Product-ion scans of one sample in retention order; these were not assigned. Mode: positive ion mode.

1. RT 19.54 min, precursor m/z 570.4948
371.2875 11
372.2871 2
551.5093 5
553.4915 100
554.5127 31

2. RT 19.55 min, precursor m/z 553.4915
117.1508 2
177.1681 26
182.9965 4
221.1301 16
223.2642 2
265.3085 18
266.3285 2
267.3037 3
271.3316 21
283.3062 8
309.3002 9
315.2869 24
316.3346 3
327.3474 7
353.3274 8
359.2723 2
371.3253 100
372.4096 14
377.3856 3
421.4691 3
447.2420 4
465.4229 24
466.4107 6
509.5194 18
510.5782 4
535.3762 3

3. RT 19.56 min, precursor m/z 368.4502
135.1553 6
153.1604 6
161.2001 5
167.1861 3
169.0759 3
171.1580 3
185.1685 4
189.1800 7
193.1335 8
197.1427 4
207.1806 7
211.1925 5
217.2549 5
219.2615 5
221.2782 9
235.2354 8
239.1713 3
241.2109 3
249.2958 9
253.1551 5
263.2757 8
333.4109 89
348.4312 2
351.4163 100

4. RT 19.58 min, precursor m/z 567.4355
133.1332 37
161.1240 6
177.2059 33
178.1835 2
221.2081 23
223.2537 3
241.2442 12
255.2392 5
265.2780 24
266.2429 4
283.3179 9
285.3409 53
286.2844 9
309.2518 17
327.3405 10
328.2963 3
329.2379 52
330.3018 8
353.3046 11
371.3829 100
372.3532 15
435.4464 6
461.1780 3
479.4955 34
480.4841 9
523.4595 29
524.4477 8
549.3757 3

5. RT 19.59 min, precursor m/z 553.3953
127.0185 2
161.1609 4
177.1631 29
178.1615 2
183.1649 4
221.1095 19
227.2209 3
265.2098 17
267.2657 3
271.2167 26
272.2485 4
283.2602 7
309.3348 10
315.2325 24
316.3941 6
327.3741 8
353.2882 8
371.2486 100
372.3839 13
421.4522 3
447.2927 4
465.3521 25
466.4599 5
509.4861 18
510.5167 5
533.5279 2
535.4308 2

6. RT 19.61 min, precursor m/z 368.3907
97.1255 11
108.9911 2
143.1908 2
149.1912 2
153.1106 6
157.0693 2
175.1829 4
189.2005 5
193.2268 9
195.2426 2
199.2395 2
207.2226 8
211.2415 3
217.2143 5
223.2294 3
227.2894 3
235.1817 7
239.2119 3
241.2573 3
249.3066 7
253.2620 3
277.2736 6
315.3463 18
333.3671 62
334.3218 7
349.2671 4
350.4245 100
368.3922 2

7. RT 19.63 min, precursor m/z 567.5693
177.2088 37
221.0944 20
222.2393 2
241.2434 14
265.2280 24
266.2274 3
283.2299 9
285.2720 49
286.2669 7
309.3403 15
327.2839 9
329.2278 50
330.3979 10
353.2184 10
371.2940 100
372.2827 18
373.1895 4
374.2220 2
391.4129 3
417.3345 2
435.3762 5
461.1483 4
479.4638 38
480.5193 8
523.5500 26
524.6442 7
548.7495 3
549.4271 2

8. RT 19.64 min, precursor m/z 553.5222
117.1533 4
177.1463 29
178.1583 2
179.1783 3
183.2289 4
221.1806 20
223.2660 4
227.0204 4
265.1335 21
267.3277 6
271.1938 26
272.1785 3
283.2884 6
309.3399 12
315.3051 32
316.3775 6
327.2188 5
353.2162 11
371.2423 100
372.3291 15
421.4966 4
447.1472 4
465.4287 26
466.2814 4
509.4667 20
510.5207 5
533.6262 2
535.3150 5

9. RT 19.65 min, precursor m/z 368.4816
111.1501 9
125.1558 7
137.1647 3
149.1972 4
151.1851 4
183.1678 2
197.2251 4
209.2684 3
217.2496 5
225.0584 2
237.2056 4
241.2770 2
245.2241 4
249.2770 5
251.2602 2
255.1874 3
263.2460 5
277.3096 6
350.3996 100
351.4088 77

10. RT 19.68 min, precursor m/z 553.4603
117.1409 4
127.1449 2
133.1554 33
161.1072 6
177.1802 30
178.2141 2
221.1980 22
227.2132 5
239.2389 2
265.1776 24
266.2737 3
267.3053 2
271.2215 31
283.2608 7
309.3472 12
315.2528 36
316.3445 6
327.3234 8
353.2871 11
371.2539 100
372.3324 15
421.4286 2
447.2576 4
465.3576 25
466.5276 8
509.4724 19
510.4891 6
535.2379 4

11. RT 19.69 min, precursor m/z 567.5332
161.1798 7
177.1930 38
221.0425 20
222.1492 2
265.2248 22
283.2655 7
284.7195 7
285.3419 52
286.3167 8
309.2518 16
327.3226 9
329.1832 45
330.3401 7
353.2525 12
371.3204 100
372.4010 15
373.1564 5
391.4312 4
417.2946 3
435.4702 6
461.3113 3
479.4781 30
480.5161 8
523.4339 23
524.5555 8
547.3557 3
548.7921 2
549.4683 5

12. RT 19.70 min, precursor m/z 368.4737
97.0448 12
111.1416 11
139.1711 4
151.1892 4
171.1995 3
191.1594 2
193.1792 7
195.1709 2
209.1453 3
211.1297 4
213.2011 3
217.2584 4
221.2698 7
223.2147 3
235.2557 10
249.2450 6
253.1125 3
255.2133 2
333.3726 49
334.3731 6
350.4254 100
351.3967 75

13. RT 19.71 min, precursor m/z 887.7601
240.9067 10
259.2130 12
345.1871 38
368.3666 12
431.3095 30
466.1540 12
517.2556 16
518.1849 12
552.5351 22
603.3095 28
638.2305 13
724.3206 14
741.1553 30
749.7346 11
783.8411 28
784.5489 22
792.7002 12
793.5152 20
826.7869 18
827.5427 23
835.9631 100
836.9789 19
861.3893 11
868.8394 14
869.8657 48
870.8403 31
871.6669 11
885.6648 23

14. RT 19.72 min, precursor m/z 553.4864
117.1445 4
177.2015 31
183.1331 3
221.2174 21
227.1486 4
265.1585 23
266.2909 2
271.1962 31
272.2997 7
283.2825 8
309.2144 13
315.2439 33
316.3483 5
327.2543 7
353.3187 10
371.2759 100
372.3393 16
377.3548 3
447.1553 3
465.4354 26
466.4474 6
509.4405 21
510.5541 7
535.3807 4

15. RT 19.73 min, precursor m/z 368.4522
111.1194 11
149.1738 3
151.1500 3
153.1737 3
161.1637 4
163.1941 3
165.2000 3
167.1744 3
171.1179 3
211.1654 2
217.1850 2
219.2302 4
221.2355 7
237.2388 3
249.2617 5
263.2777 7
269.1450 3
277.2183 3
333.3874 68
350.3806 100
351.3811 61

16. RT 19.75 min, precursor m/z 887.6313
241.0566 21
259.2407 34
345.2294 38
431.3221 46
448.4761 15
466.3090 21
517.2283 36
552.3499 20
603.2559 23
638.4529 29
689.4415 21
741.0896 38
749.7618 35
750.6939 20
784.1432 82
792.9698 38
827.0253 43
827.9120 17
835.8054 100
836.5599 75
837.3268 28
843.2053 18
845.9094 16
861.2544 18
868.6580 23
869.7932 53
870.4028 79
885.6821 22

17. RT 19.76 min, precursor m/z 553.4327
133.0608 31
177.1277 28
178.2145 2
179.2162 2
183.0501 3
221.1760 20
223.2785 2
227.2048 5
265.2606 23
267.3225 3
271.2122 38
283.2832 7
309.2712 12
315.2231 32
316.2938 8
327.2380 7
353.2542 9
359.3076 2
371.2741 100
372.3889 15
377.3578 3
421.5128 5
447.4228 3
465.4643 26
466.4761 7
509.4539 17
510.4552 5
535.3054 3

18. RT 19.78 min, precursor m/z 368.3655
135.1279 3
137.1235 2
149.1313 3
165.1942 4
203.2172 3
221.2350 3
231.2598 5
233.2550 2
253.2497 2
333.3715 51
334.3670 3
350.4258 100

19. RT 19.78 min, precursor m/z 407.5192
360.3501 100

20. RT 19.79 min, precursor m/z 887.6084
240.8379 12
259.1582 24
345.1855 32
346.3558 11
431.1579 28
517.2591 18
552.3026 10
603.2831 21
638.3635 16
689.3124 15
706.8964 12
741.0502 30
749.7344 18
783.8396 24
784.6857 21
792.7399 17
793.5333 17
810.4307 10
826.8539 33
827.6727 27
835.8151 100
836.8063 34
867.5457 14
868.6252 17
869.7287 49
870.5858 46
871.5915 14
885.7791 12

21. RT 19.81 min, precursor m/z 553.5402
117.1556 3
133.1061 37
161.1484 6
175.2090 2
177.1540 36
183.0624 4
221.1587 23
223.2067 2
227.1296 5
265.1375 24
266.2722 3
267.2822 2
271.2592 38
272.3418 5
283.3345 10
315.2706 38
327.2617 7
353.2591 12
358.9907 5
371.2633 100
372.2458 16
421.4507 6
447.2639 3
465.3866 29
466.5230 8
509.4917 23
510.5160 6
535.2830 3

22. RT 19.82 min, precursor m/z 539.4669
133.1600 41
175.1420 2
177.1173 34
178.2150 3
213.2275 5
221.2589 25
227.2362 61
257.2184 39
258.2786 8
265.1694 28
283.2285 7
301.2939 47
302.3333 7
309.3600 14
327.3443 8
345.1473 5
353.3761 10
363.3054 5
371.2153 100
372.3792 15
389.2545 5
407.4834 5
433.3925 4
451.3569 30
452.3487 8
495.5025 27
496.5274 6
521.1588 7

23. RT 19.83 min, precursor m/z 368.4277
83.0788 4
95.1188 2
139.1405 3
153.1662 3
189.1705 3
193.2299 4
217.2295 4
221.2035 8
223.1974 3
235.1399 5
241.2874 3
249.2577 5
315.3913 11
333.3604 51
334.4163 3
350.4273 100

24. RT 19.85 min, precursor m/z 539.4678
161.1373 8
169.1823 2
177.0952 41
178.0933 4
213.1743 9
221.1888 24
227.2386 41
228.2834 5
257.1960 50
258.2886 7
265.2484 27
283.2299 8
301.2106 52
302.3266 9
309.2538 18
327.3429 7
345.1193 6
353.3150 10
363.3693 4
371.3399 100
372.3824 18
389.2332 3
433.5069 3
451.3997 33
452.5047 6
495.4288 24
496.4601 6
521.2759 7

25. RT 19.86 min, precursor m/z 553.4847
177.0832 34
178.2121 3
221.2667 21
222.2128 3
227.1169 5
239.2770 2
265.2281 22
266.2592 2
271.3130 38
283.2938 8
309.2616 15
315.3008 38
316.2889 4
327.3363 7
353.3395 12
359.0486 4
371.2928 100
372.4265 15
421.4328 4
447.2358 2
465.4904 27
466.4647 8
509.4522 26
510.4946 7
535.1271 5

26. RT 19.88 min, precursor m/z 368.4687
95.0993 5
111.1389 14
121.1322 4
133.1630 2
139.1246 6
153.1786 3
163.1998 4
165.1502 7
167.1917 3
179.1956 4
181.1502 5
193.1965 9
197.2423 4
205.1321 3
207.2011 9
213.1890 2
219.2358 8
221.2685 10
233.1296 3
235.2670 11
249.2505 8
251.2103 6
266.9945 4
281.1341 2
333.3268 84
351.3307 100
352.3943 4

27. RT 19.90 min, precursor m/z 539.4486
117.1385 6
133.1330 45
134.1461 4
161.1207 8
177.1030 35
179.1757 3
213.1482 6
221.1781 25
227.2494 24
257.1815 54
265.2001 23
283.2398 8
301.1919 49
302.2867 11
309.2872 17
327.3066 10
345.1794 6
353.3001 12
363.3129 3
371.3357 100
372.4319 14
407.4768 6
433.1998 3
451.4586 36
452.4917 8
495.4040 26
496.4582 6
521.1654 7

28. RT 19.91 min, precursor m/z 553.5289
117.1483 4
133.0446 31
161.2089 6
177.2206 31
183.1740 2
221.2407 22
223.2802 3
227.0567 6
265.1638 23
271.3016 38
272.3206 6
283.2619 9
309.2682 11
315.2677 35
316.2791 6
327.2479 6
353.3120 14
359.2947 3
371.2493 100
372.3133 17
421.4254 4
447.3636 3
465.4204 27
466.5070 7
509.4931 23
510.5762 6
533.5001 2
535.1802 5

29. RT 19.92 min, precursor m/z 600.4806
177.1946 2
415.3163 100
416.3397 17
581.4378 3
583.3293 21
584.4081 6

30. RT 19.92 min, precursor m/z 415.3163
87.0824 3
131.0921 3
133.1024 100
134.0793 5
175.2032 7
177.2063 73
178.2027 5
195.2248 3
221.1556 40
222.2623 4
223.2443 5
239.2815 6
265.2415 20
266.3027 2
283.2361 9
309.2504 30
310.2922 4
327.3663 43
328.3281 6
353.2911 6
371.2953 34
372.3689 6
397.2872 18
398.3275 5

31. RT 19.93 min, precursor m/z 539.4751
117.1033 4
133.1549 45
177.1141 39
213.2694 5
221.2126 21
227.2881 31
257.1654 49
258.2440 8
265.2245 27
283.2367 7
301.2186 48
302.2336 9
309.1694 15
327.3379 11
345.1197 7
353.3416 10
363.3771 4
371.2798 100
372.4095 11
389.0592 3
407.4127 5
433.3219 5
451.3952 32
452.4260 8
495.4315 27
496.4604 7
521.4097 6
523.3862 4

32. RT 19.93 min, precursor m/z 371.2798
177.0591 100
178.1271 10
221.1998 29
239.2368 4
265.2886 34
266.2231 3
283.2460 51
284.3004 4
309.1406 5
327.2713 34
328.1721 2
353.2268 28

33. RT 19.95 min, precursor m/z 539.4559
134.1216 2
161.1300 10
169.1999 2
177.1250 49
213.0929 8
221.2071 26
223.2736 2
257.2948 56
265.2933 33
266.3143 3
283.3394 12
301.2141 58
302.3212 9
309.3085 19
327.2643 12
345.1196 6
353.2270 15
363.4367 5
371.2913 100
372.3706 17
407.4722 6
408.3638 2
433.2160 4
451.4404 45
452.5199 7
495.4324 29
496.5486 9
521.2903 4

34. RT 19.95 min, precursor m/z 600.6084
177.2302 2
327.2215 2
415.3803 100
416.4112 18
581.5280 3
583.3431 22
584.4590 7

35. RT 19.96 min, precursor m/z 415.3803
89.0643 27
133.1071 100
134.1729 5
175.0990 3
177.1285 75
178.2082 5
195.2307 2
221.0784 39
222.1960 4
223.2427 2
239.2940 5
265.3302 22
283.1939 7
309.2056 30
310.2678 4
327.2581 43
328.2134 5
353.1775 6
371.3387 39
372.3388 4
397.3586 19
398.3845 3

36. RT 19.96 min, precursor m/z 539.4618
117.1549 6
133.1604 42
177.1468 40
213.2064 7
221.1085 23
227.2797 26
257.1949 54
265.2332 28
281.3239 8
282.3425 4
283.2135 11
301.1689 50
302.2593 6
309.1785 16
327.2230 10
345.1491 6
353.2567 12
363.3961 3
371.3318 100
372.4128 13
407.3881 6
433.2580 4
451.4560 41
452.4339 7
495.4081 28
496.4740 7
521.3439 5
523.4752 5

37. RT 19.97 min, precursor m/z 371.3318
89.1239 45
90.0766 3
175.0930 3
177.1698 100
221.2337 40
239.2358 7
265.3043 34
266.3001 3
283.2956 45
309.1231 3
310.2545 2
327.2821 40
328.2374 7
353.1539 16
354.3901 3

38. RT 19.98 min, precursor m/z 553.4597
133.1640 39
134.0717 3
161.0866 7
175.1965 2
221.1589 23
222.1293 2
227.1485 7
265.2436 24
271.2975 49
272.2204 8
283.2755 10
309.3271 12
315.2330 43
316.3054 9
327.3119 8
353.2602 13
359.3438 5
371.3292 100
372.2633 19
421.4837 3
447.1307 5
465.4870 27
466.4458 6
509.5417 22
510.4758 7
533.6085 4
534.6271 4
535.3104 4

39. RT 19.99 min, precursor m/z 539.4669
133.0910 36
177.1858 35
178.0878 4
179.1857 2
213.0734 7
221.2535 24
257.2103 45
265.3043 28
266.2362 3
267.1928 2
283.2341 9
301.2361 42
302.2323 9
309.2661 16
327.3636 9
345.2956 6
353.3681 13
363.3117 2
371.2855 100
372.4219 18
407.4617 4
433.2032 4
451.3904 36
452.4965 8
495.4266 25
496.3751 6
520.9106 3
521.5988 2

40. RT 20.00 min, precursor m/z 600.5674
133.1642 2
177.0894 2
415.3401 100
416.2785 19
581.5251 3
583.2609 23
584.4373 7

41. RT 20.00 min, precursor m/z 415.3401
117.1394 3
131.1549 4
175.1410 9
177.0438 100
178.1550 10
195.2412 4
219.2277 3
221.2171 53
223.1642 3
239.2225 9
265.1754 30
266.2707 4
283.2283 12
309.1686 39
310.3248 4
327.2682 63
328.1957 6
353.2857 13
371.3232 52
372.3796 6
397.2936 23
398.3835 5

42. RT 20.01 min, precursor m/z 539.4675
111.1413 3
117.0818 6
133.1537 41
177.1162 37
213.1539 6
221.1740 23
257.2390 52
258.3233 8
265.2273 28
283.3323 6
301.3003 45
302.2999 7
309.2035 12
327.3576 10
345.1592 5
353.2932 10
363.4053 3
371.3975 100
372.3356 13
407.3317 6
433.1623 4
451.4547 33
452.5384 6
495.3940 27
496.4325 6
520.7145 5
521.4380 6
523.4653 3

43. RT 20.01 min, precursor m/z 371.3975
133.1554 100
134.1681 3
175.1059 4
221.2757 29
239.2543 4
265.2603 37
266.2771 3
283.2707 42
327.3506 42
328.4034 5
353.1902 17
354.4388 3

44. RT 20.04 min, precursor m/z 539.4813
117.1253 8
161.1713 10
177.1474 43
178.1794 3
213.1085 8
221.1223 23
227.2006 12
257.2418 51
258.2689 6
265.1856 25
266.3172 3
283.3398 9
301.1875 47
302.3696 11
309.2173 16
327.2483 7
345.2879 5
353.1828 14
363.3914 4
371.3005 100
372.2788 18
407.4191 5
433.2056 5
451.3385 36
452.3600 9
495.5082 25
496.6033 6
521.2486 5

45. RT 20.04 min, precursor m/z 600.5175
133.1027 2
415.3673 100
416.3839 17
581.4660 3
583.3862 22
584.3548 6

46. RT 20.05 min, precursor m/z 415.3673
89.0971 26
131.1341 3
133.1171 100
134.1660 6
175.1675 6
177.1539 65
178.1743 5
195.1716 3
219.1644 4
221.1009 34
222.1956 5
239.1067 5
265.1531 24
266.1787 2
283.2474 9
309.2438 30
310.2733 5
327.2827 43
328.3335 8
353.3353 8
371.2947 38
372.3268 5
397.2324 19
398.2463 2

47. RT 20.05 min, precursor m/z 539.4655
133.1008 41
161.2077 6
177.1239 38
213.1346 7
221.2095 23
227.2545 28
257.2457 46
258.3129 7
265.2576 21
281.3516 9
282.3490 3
283.3505 7
301.2503 47
302.2349 7
309.2941 17
327.2833 13
345.1681 5
353.3272 11
371.2747 100
372.2856 13
407.4038 6
433.1841 5
451.3940 36
452.4072 8
495.5011 28
496.5374 7
521.3271 9
523.5041 5

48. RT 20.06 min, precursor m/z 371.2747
87.0225 3
89.0739 94
131.1299 11
134.1224 6
178.1608 28
212.9634 4
221.2220 100
222.2558 7
239.0131 7
265.2756 66
266.1935 13
267.3259 13
284.3380 14
309.2604 9
327.3521 86
353.2624 66

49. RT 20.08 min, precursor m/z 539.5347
133.1066 44
161.1598 9
169.1336 2
175.1711 2
177.1235 44
213.2717 6
221.2042 24
227.2834 13
257.2133 57
258.2524 8
265.3123 30
283.2790 7
301.1643 56
302.2339 11
309.1810 17
327.3289 8
345.2870 6
353.3572 15
363.3179 4
371.3838 100
372.2902 15
407.4807 5
433.4455 2
451.4478 36
452.5002 9
495.3754 31
496.4043 8
521.1870 4

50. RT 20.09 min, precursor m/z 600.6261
177.2256 2
327.2667 2
415.3808 100
416.3784 17
581.4285 3
582.8156 4
583.4644 19
584.5191 5

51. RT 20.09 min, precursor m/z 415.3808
89.0857 27
133.1472 100
134.1093 7
175.1238 3
177.1529 72
195.0674 3
219.1800 2
221.2078 39
222.1519 4
223.2844 3
239.2850 6
265.1869 25
266.3300 2
283.3045 8
309.2602 28
310.2560 3
327.2698 44
328.3094 5
353.3300 9
371.3427 38
372.3361 5
397.3227 18
398.3468 2

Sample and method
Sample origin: Natrarchaeobius chitinivorans
MS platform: LTQ XL
Study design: Intact polar lipids of halo(alkali)philic archaea from hypersaline lakes were profiled, one run per strain. The design is a survey of lipid composition across species, with no experimental treatment.
Setting: hypersaline lake isolate
Material: archaeal biomass lipid extract
Project: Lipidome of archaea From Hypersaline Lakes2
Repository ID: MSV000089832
